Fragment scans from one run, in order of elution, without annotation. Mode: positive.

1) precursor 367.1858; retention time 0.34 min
Product m/z	int
365.1044	100
367.1909	63
275.0198	45
203.0527	29
160.0762	26
234.9925	25
321.0274	25
339.0332	22
320.0186	19
322.1307	14
125.9659	13
185.0442	12
232.9956	11
264.9835	10
352.0765	10
253.0035	9
255.0033	9
124.9924	9

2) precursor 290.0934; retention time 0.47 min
Product m/z	int
203.0516	100
290.0952	56
127.0360	50
185.0423	30
263.0673	14
223.0390	12
266.9084	9
147.1464	7
229.0832	7
165.0325	7
200.0908	6
258.7480	6
264.0836	6
141.0121	6
200.0480	6
286.0219	6
274.0490	5
193.9684	5

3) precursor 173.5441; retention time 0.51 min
Product m/z	int
171.0416	100
162.0346	11
150.0163	8
139.0316	8
172.0373	6
101.0052	6
133.0147	6
150.9968	6
119.0189	5
155.9739	5
128.0198	5
115.0082	4
86.9441	4
137.0611	4
142.9987	4
127.0387	4
156.1335	3
163.0104	3

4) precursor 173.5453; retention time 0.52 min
Product m/z	int
171.0416	100
162.0379	17
132.0010	15
148.0355	12
115.0073	11
127.0396	10
97.0277	9
162.2117	9
161.0103	8
107.0173	8
85.0280	7
104.0047	7
169.0147	6
172.0423	6
111.0172	6
133.0166	6
141.0230	6
143.0093	6

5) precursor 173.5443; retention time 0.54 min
Product m/z	int
171.0416	100
162.0325	20
128.0176	10
126.0278	7
153.0355	6
139.0331	5
115.0102	5
128.9930	5
102.9480	5
129.9878	5
130.0398	4
150.0137	4
148.9633	4
171.0010	4
171.2066	3

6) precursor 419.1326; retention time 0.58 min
Product m/z	int
409.1048	100
203.0220	70
286.0856	54
234.0555	36
145.0468	29
99.0439	29
323.0579	29
85.0266	22
221.0353	21
124.9911	19
245.0264	18
127.0356	18
409.0716	18
161.0154	17
143.0048	13
223.0565	12
275.0217	11
263.0424	11

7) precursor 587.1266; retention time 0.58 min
Product m/z	int
321.0269	100
275.0193	98
587.1262	79
234.9901	56
425.0762	50
483.0800	33
303.0170	32
320.0120	29
339.0366	24
289.0898	23
292.0245	19
253.0015	18
322.0327	16
320.9807	16
483.0401	14
261.0062	13
378.0254	13
369.0468	11

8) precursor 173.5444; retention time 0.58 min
Product m/z	int
171.0403	100
162.0368	35
133.0166	11
170.9949	7
154.0316	6
114.1392	5
118.0543	5
169.9526	5
164.0032	5
97.0251	5
157.9825	4
158.9943	4
157.0456	4
167.9439	4
110.9748	4
122.0178	3
127.0323	3
85.0280	3

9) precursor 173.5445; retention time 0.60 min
Product m/z	int
171.0415	100
162.0361	22
172.0441	9
171.2082	4
145.0531	3
162.1974	2
157.0469	2
151.0226	2
153.0308	2
148.0410	2
150.0012	2
170.9982	1
155.9705	1
164.0303	1
129.9518	1
110.0109	1
142.0353	1

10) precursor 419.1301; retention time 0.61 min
Product m/z	int
409.1037	100
203.0233	71
145.0499	59
286.0815	50
85.0272	46
234.0537	41
263.0475	34
221.0308	27
321.0249	23
245.0331	22
323.0714	20
163.0616	20
127.0433	17
291.0735	17
87.0472	16
305.0537	16
341.0515	15
234.9998	14

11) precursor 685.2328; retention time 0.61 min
Product m/z	int
419.1328	100
286.0822	45
145.0472	32
409.0932	29
85.0299	19
571.1586	14
203.0229	11
234.9820	9
288.9432	9
419.0876	8
587.1357	8
410.0435	7
263.0468	7
160.9971	7
427.8803	7
552.1716	7
332.9503	6
99.0270	6

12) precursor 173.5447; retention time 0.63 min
Product m/z	int
171.0429	100
162.0392	38
161.0138	21
150.0134	19
153.0302	16
165.0088	14
142.0314	12
143.9739	12
159.9691	11
115.0048	9
118.9216	9
140.9528	9
151.0220	9
171.0059	9
170.0378	8
162.0112	8
162.9891	7
164.9907	7

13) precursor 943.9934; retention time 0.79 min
Product m/z	int
943.9951	100
210.0604	8
941.0005	8
682.8973	7
825.6862	7
866.8027	7
150.9770	6
721.8201	6
342.2422	6
392.8579	6
461.1074	6
870.9097	5
705.7068	5
659.8732	4
692.6444	4
789.9964	4
895.5582	4
714.7324	3

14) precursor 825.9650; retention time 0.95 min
Product m/z	int
825.9641	100
822.0178	20
693.9532	19
469.9355	15
373.9714	13
564.9196	13
579.9346	11
804.5202	11
465.9232	11
228.9012	10
244.9303	10
583.9078	10
708.7828	10
183.9081	10
261.9073	10
581.9308	10
676.8136	10
355.9087	10

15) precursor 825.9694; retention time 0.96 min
Product m/z	int
825.9653	100
822.0150	17
244.9282	14
357.9076	13
581.9432	13
263.8980	12
563.5824	11
367.9460	10
385.8710	10
820.7620	10
723.5352	9
729.4705	8
365.1934	7
452.0898	7
640.6592	7
359.9005	7
469.9180	7
468.8069	6

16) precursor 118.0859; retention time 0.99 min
Product m/z	int
118.0861	100
99.9467	10

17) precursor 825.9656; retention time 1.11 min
Product m/z	int
825.9737	100
822.0123	14
437.1292	8
232.9151	8
498.7759	7
820.8644	7
715.0417	6
391.9381	6
621.8062	6
594.7704	6
674.2578	6
807.8026	6
359.9124	5
581.9255	5
606.8624	5
664.3961	5
682.6011	5
237.9745	5

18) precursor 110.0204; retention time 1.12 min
Product m/z	int
87.0046	100
96.0104	93
99.0141	49
105.0151	39
98.0098	25
99.9461	23
110.0234	18
77.9978	15
85.9935	14
100.0722	8
86.9655	5

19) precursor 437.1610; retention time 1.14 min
Product m/z	int
437.1631	100
286.9191	12
434.8989	11
318.7871	10
115.1084	10
142.0641	9
356.8947	9
247.9626	8
399.2568	8
421.3481	8
290.9394	8
401.1907	8
215.0241	7
282.8066	7
314.1384	7
365.1171	7
405.1456	7
418.0887	7

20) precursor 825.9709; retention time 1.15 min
Product m/z	int
825.9718	100
693.9526	13
115.9035	11
697.7785	10
321.9443	8
381.1235	8
581.9479	8
364.0459	7
568.1377	7
573.1279	7
157.0786	6
395.8165	6
245.8937	6
526.7816	6
333.1165	5
579.9341	5
372.9547	5
469.9253	5

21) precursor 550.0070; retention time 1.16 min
Product m/z	int
526.9897	100
527.4946	20
247.9304	18
518.4902	13
398.1934	13
115.9572	12
538.9990	12
483.1250	11
320.6874	10
133.9607	10
301.9218	10
504.9167	10
506.3040	10
465.7886	9
414.9538	8
113.9636	8
337.0446	8
478.4687	8

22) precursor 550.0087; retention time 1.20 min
Product m/z	int
526.9905	100
133.9706	33
131.9768	24
527.4878	22
130.9978	18
340.8651	13
245.9302	13
519.7235	13
401.0433	13
154.0460	12
528.0055	12
488.0243	12
488.8525	12
332.7602	11
447.5440	11
521.8326	11
164.9894	11
345.0154	11

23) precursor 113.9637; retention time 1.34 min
Product m/z	int
113.9632	100
91.0648	17
111.9666	17
100.9317	12
90.9382	9

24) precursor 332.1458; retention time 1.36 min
Product m/z	int
149.0593	100
149.0232	11
207.0199	11
199.1724	10
86.0811	8
105.0337	8
306.8914	7
309.0801	7
247.2225	6
115.9608	6
300.0546	6
303.1302	6
167.0717	6
215.1396	5
227.1789	5
191.0679	5
297.0624	5
231.0981	5

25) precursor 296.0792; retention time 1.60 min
Product m/z	int
163.0392	100
273.0624	64
237.0245	19
194.0384	16
105.0310	15
162.0446	14
77.0402	13
285.0729	13
136.0756	12
219.0175	11
294.0925	11
83.0516	10
119.0511	10
244.9963	10
215.0244	9
279.0267	9
139.0893	8
165.0404	8

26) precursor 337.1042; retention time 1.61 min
Product m/z	int
337.1028	100
290.1221	4
251.0162	3
105.0304	3
335.0822	3
296.1476	2
289.0421	2
177.8845	2

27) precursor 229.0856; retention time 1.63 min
Product m/z	int
229.0823	100
204.9701	25
186.9531	23
163.9386	19
159.0443	15
211.0759	15
201.0960	14
175.0433	13
212.9890	13
166.9754	12
155.0789	11
181.9501	11
212.0787	10
200.0401	9
187.0341	8
209.9733	8
79.0530	8
135.0737	7

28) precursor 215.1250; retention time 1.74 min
Product m/z	int
215.1248	100
130.0727	13
200.0943	11
187.9732	10
193.0584	10
151.9417	9
171.0718	9
125.9854	7
210.9892	4

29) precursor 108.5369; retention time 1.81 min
Product m/z	int
96.0114	100
98.0152	48
96.8696	43
90.9037	39
96.8851	34

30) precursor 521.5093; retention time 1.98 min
Product m/z	int
507.4943	100
399.1146	18
476.0479	17
498.4936	15
498.7376	14
521.5021	14
149.0551	14
90.9742	13
363.0180	13
163.0604	12
164.8945	12
472.7399	12
507.4174	12
250.9139	11
350.9480	11
358.8218	11
498.5466	11
191.0732	11

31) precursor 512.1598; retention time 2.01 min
Product m/z	int
229.0867	100
391.1391	30
230.0876	17
175.0371	10
392.1342	4
187.0783	4
509.1299	4
394.0559	3
309.9772	3
432.1131	3
448.9128	3
324.6662	3
269.9911	3
327.0958	3
393.0276	3
480.0983	3
167.0733	3
493.1649	3

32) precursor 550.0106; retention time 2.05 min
Product m/z	int
526.9919	100
526.5148	43
115.9587	26
133.9713	24
527.4904	18
503.0522	17
378.9070	15
537.5170	14
274.0040	14
168.0767	13
368.9520	13
76.9315	12
177.0463	12
519.5271	12
245.9599	12
257.8647	12
217.1590	11
499.1133	11

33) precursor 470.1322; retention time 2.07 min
Product m/z	int
222.0767	100
470.1294	13
207.0542	12
223.0793	9
167.0770	5
305.0750	4
128.8725	3
354.3176	3
173.0723	3
426.1341	3
222.7485	3
124.8896	3
163.0736	3
369.1348	3
446.8540	3
314.8544	2
422.8698	2
105.0683	2

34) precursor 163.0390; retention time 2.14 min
Product m/z	int
163.0393	100
147.0752	14
145.0749	11
109.0990	10
119.0502	9
150.0442	9
135.9458	5
134.0345	5
153.0894	5
133.9730	5
139.9869	5

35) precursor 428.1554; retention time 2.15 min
Product m/z	int
180.1014	100
229.0838	19
230.0952	11
426.1721	9
122.0979	9
145.0496	9
157.9569	8
175.0392	8
159.0288	7
391.1509	7
99.0374	7
352.8780	7
134.0974	6
225.0036	6
180.0634	6
416.8714	6
428.1576	6
135.1152	5

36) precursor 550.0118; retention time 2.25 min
Product m/z	int
526.9962	100
133.9692	32
191.0698	22
101.9647	21
207.8140	19
527.4915	19
148.0533	18
115.9590	18
284.0246	18
496.4810	16
286.1269	15
193.0852	14
285.0808	14
127.0415	13
299.0255	13
285.1190	12
194.1085	11
214.1580	11

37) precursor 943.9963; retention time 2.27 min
Product m/z	int
943.9968	100
229.0889	22
442.9602	16
364.9668	16
458.5255	15
287.0616	13
852.9429	13
789.7892	12
859.0406	12
337.1058	11
455.9655	11
566.9317	11
826.1175	11
912.5087	11
254.0152	10
512.0507	10
532.3713	10
165.0512	9

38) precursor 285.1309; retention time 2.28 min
Product m/z	int
285.1297	100
243.0545	6
265.2586	6
183.0572	5
219.0267	5
244.9919	5
260.9614	4
248.2470	4
186.0412	4
191.0609	4
244.8872	3
263.0991	3
181.0548	3
243.9833	3
203.1562	3
267.7929	2
237.9353	2

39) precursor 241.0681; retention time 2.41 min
Product m/z	int
241.0706	100
181.0439	17
83.0083	8
159.0613	7
189.0537	7
225.0649	6
111.1181	6
159.0457	6
223.1688	5

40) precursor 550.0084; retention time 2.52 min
Product m/z	int
526.9956	100
133.9673	28
207.0725	18
115.9604	17
527.4822	17
117.9574	11
279.1251	11
469.1752	10
193.0238	10
309.0767	9
345.0627	9
171.0130	9
203.1809	9
386.4688	9
169.9647	9
343.1155	9
518.7372	8
134.0598	8

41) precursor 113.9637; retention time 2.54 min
Product m/z	int
113.9648	100
90.9478	21
103.5088	13
90.0188	11

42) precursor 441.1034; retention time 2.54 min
Product m/z	int
193.0485	100
337.1204	19
285.1557	15
178.0237	13
378.8716	13
110.9758	13
430.1196	12
339.2341	11
381.2064	11
214.0016	10
423.2649	8
125.0619	8
194.0577	8
203.0697	8
269.0242	8
439.1429	8
130.0947	8
331.8360	8

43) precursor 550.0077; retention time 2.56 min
Product m/z	int
229.0833	100
526.9885	70
133.9716	27
391.1405	22
230.0929	16
526.4923	13
536.9901	13
115.9616	12
187.0739	12
525.9930	11
161.0638	10
116.9611	10
176.0464	10
519.5071	10
168.8794	9
159.0502	9
337.0977	9
131.9724	8

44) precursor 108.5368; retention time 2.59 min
Product m/z	int
99.0140	100
96.0092	46
98.1235	25

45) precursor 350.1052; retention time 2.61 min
Product m/z	int
229.0860	100
175.0370	22
230.0865	15
187.0359	9
176.0411	8
201.0517	7
123.1187	3
160.0466	3
328.0789	3
259.0365	3
85.1019	2
265.1224	2
329.0856	2
175.9067	2
268.0786	2
133.0292	2
219.0156	2
129.0620	2

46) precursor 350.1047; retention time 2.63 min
Product m/z	int
229.0861	100
230.0904	13
187.0337	12
231.0893	12
131.0494	11
350.1062	10
175.0445	10
187.0667	9
96.0075	7
323.9522	6
348.1619	5
190.0146	5
183.0871	5
201.0565	5
324.2055	5
261.0428	5
327.1196	4
334.9978	4

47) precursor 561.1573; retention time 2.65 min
Product m/z	int
561.1608	100
337.1026	16
198.1239	13
267.0631	13
114.9709	12
378.8584	12
399.0743	11
200.9980	11
322.2993	10
79.8810	10
132.9561	9
231.0608	9
247.0933	9
338.1038	9
351.0710	9
504.8652	9
173.0716	9
216.1257	9

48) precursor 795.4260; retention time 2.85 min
Product m/z	int
795.4224	100
256.1442	6
398.1888	6
277.1267	6
237.1328	5
698.3322	5
250.1220	4
739.7198	4
398.1709	4
476.1100	4
629.3200	4
175.0423	4
241.0262	4
301.1399	4
362.2351	4
589.9024	4
349.2864	4
552.2117	4

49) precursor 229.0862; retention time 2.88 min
Product m/z	int
229.0838	100
141.9635	15
154.9632	9
181.9518	8
83.0221	8
187.0383	8
174.0678	7
176.9720	7
175.0355	7
189.0521	7
204.9443	7
160.0478	7
207.9534	7
183.1481	6
185.0612	6
195.0230	5
204.0161	5
165.0707	5

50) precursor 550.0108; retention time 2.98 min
Product m/z	int
526.9962	100
527.4967	38
536.9954	21
177.0515	16
115.9600	14
159.0848	13
538.5020	13
526.5023	12
538.4550	12
173.9999	11
451.1738	11
97.0314	10
311.0527	10
538.9945	9
257.9077	9
422.0089	8
533.5062	8
356.0353	8

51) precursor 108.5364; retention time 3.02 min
Product m/z	int
96.0108	100
87.0068	69
105.0167	49
86.0054	31

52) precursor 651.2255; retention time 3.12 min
Product m/z	int
137.0597	100
385.1278	67
471.1471	46
325.1048	23
337.1000	22
386.1328	21
138.0625	20
223.0611	19
279.0848	19
367.1189	17
231.0696	16
261.0965	13
201.0546	11
464.0242	11
127.0403	10
338.1050	10
221.0413	10
175.0466	10

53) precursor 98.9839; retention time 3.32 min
Product m/z	int
98.9844	100
96.0094	15
77.9998	4
97.0340	3
88.0224	3
88.0042	2
87.0069	2
80.9667	1

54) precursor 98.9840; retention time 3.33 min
Product m/z	int
98.9828	100
87.0031	15
96.0143	8
95.9972	6
80.9738	3
79.0144	2

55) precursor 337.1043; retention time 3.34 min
Product m/z	int
337.1019	100
136.9325	11
172.9510	6
238.0392	5
315.2145	4
218.9554	4
293.1016	4
154.9395	4
161.1292	4
190.9678	4
287.2960	4
321.0787	4
95.0470	3
200.9421	3
215.0111	3
326.1002	3
158.9633	3
308.0700	3

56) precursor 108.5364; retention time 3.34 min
Product m/z	int
87.0030	100
96.0110	58
77.9998	23
104.0191	16
96.0597	13

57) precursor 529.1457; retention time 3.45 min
Product m/z	int
529.1483	100
511.1408	11
417.1170	9
324.8016	8
244.1362	7
458.3694	7
385.2040	7
469.1612	7
119.0523	6
372.0973	6
402.9019	6
526.2710	6
161.1278	6
385.0902	6
149.0107	5
163.0776	5
251.0678	5
519.4608	5

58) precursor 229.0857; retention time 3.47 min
Product m/z	int
229.0887	100
175.0316	30
207.0429	25
186.9555	17
147.0430	13
187.0452	12
107.0832	11
197.0577	11
199.0540	9
165.0192	9
214.0441	9
146.9584	9
211.0937	9
204.9518	8
182.9278	8
195.1378	8
196.0319	8
216.0299	8

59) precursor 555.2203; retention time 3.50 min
Product m/z	int
555.2124	100
511.2313	27
305.0786	23
181.0520	22
339.2113	20
534.5866	19
125.0227	16
553.1826	15
535.1118	14
372.8729	14
441.2080	14
203.0731	13
451.1288	13
507.2768	13
518.1246	13
442.2062	12
455.0660	12
503.1935	12

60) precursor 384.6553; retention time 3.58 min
Product m/z	int
384.6561	100
375.6556	15
363.1487	14
221.0808	10
136.0759	8
198.0505	5
241.0634	5
107.0495	4
305.1111	4
300.1174	4
347.6733	4
349.1049	4
206.9751	4
83.0461	4
282.0787	4
149.0694	4
272.1110	4
269.1187	4

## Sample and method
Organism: Citrus sinensis
MS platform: maXis 4G
Preparation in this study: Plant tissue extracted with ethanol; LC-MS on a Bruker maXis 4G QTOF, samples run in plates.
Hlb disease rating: 3
Strain: Ruby Red
Material: Roots
Genotype: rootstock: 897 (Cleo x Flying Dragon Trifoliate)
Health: Sick
Project: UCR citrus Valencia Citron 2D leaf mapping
